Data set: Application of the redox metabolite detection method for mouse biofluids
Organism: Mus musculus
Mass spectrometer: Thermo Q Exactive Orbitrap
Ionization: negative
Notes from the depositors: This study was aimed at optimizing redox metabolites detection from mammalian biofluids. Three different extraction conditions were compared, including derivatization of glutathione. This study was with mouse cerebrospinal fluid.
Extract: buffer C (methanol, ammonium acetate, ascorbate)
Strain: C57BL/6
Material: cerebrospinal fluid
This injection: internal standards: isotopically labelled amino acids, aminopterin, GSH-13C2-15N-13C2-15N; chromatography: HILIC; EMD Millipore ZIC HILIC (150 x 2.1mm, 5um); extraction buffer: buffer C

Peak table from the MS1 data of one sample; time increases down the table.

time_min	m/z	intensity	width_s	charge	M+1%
1.91	145.088	2.0e4	8	-	-
1.94	138.020	8.8e4	23	-	-
1.96	100.986	2.2e5	8	-	-
1.96	293.177	2.1e5	333	-	-
1.96	239.061	1.9e5	23	-	-
1.96	320.897	9.0e4	231	-	-
1.96	168.990	3.2e4	8	-	-
1.96	130.993	2.2e4	77	-	-
1.99	223.029	1.2e5	33	-	-
1.99	236.097	5.3e4	8	-	-
1.99	183.140	2.4e4	13	-	-
1.99	197.156	2.3e4	25	-	-
2.01	269.140	4.0e4	11	-	-
2.01	240.060	2.8e4	18	-	-
2.01	193.091	2.6e4	6	-	-
2.01	125.098	2.0e4	15	-	-
2.06	185.155	2.4e5	12	1	14
2.06	96.978	8.9e4	7	-	-
2.06	260.929	3.7e4	47	-	-
2.06	191.108	2.5e4	63	-	-
2.09	100.986	2.1e5	6	-	-
2.09	340.204	8.3e4	320	-	-
2.09	223.135	2.8e4	15	-	-
2.11	89.025	2.2e5	7	-	-
2.11	87.045	1.4e5	12	-	-
2.11	394.967	3.4e4	4	-	-
2.11	103.040	2.8e4	12	-	-
2.11	130.993	2.7e4	13	-	-
2.11	125.901	2.7e4	9	-	-
2.11	294.136	2.5e4	18	-	-
2.11	339.328	2.3e4	3	-	-
2.11	253.145	2.3e4	20	-	-
2.11	153.993	2.3e4	27	-	-
2.11	194.083	2.2e4	38	-	-
2.11	213.150	2.1e4	31	-	-
2.11	85.005	2.0e4	22	-	-
2.14	166.041	7.9e4	10	-	-
2.14	88.041	6.5e4	57	-	-
2.14	149.010	6.2e4	13	-	-
2.14	220.148	4.4e4	6	-	-
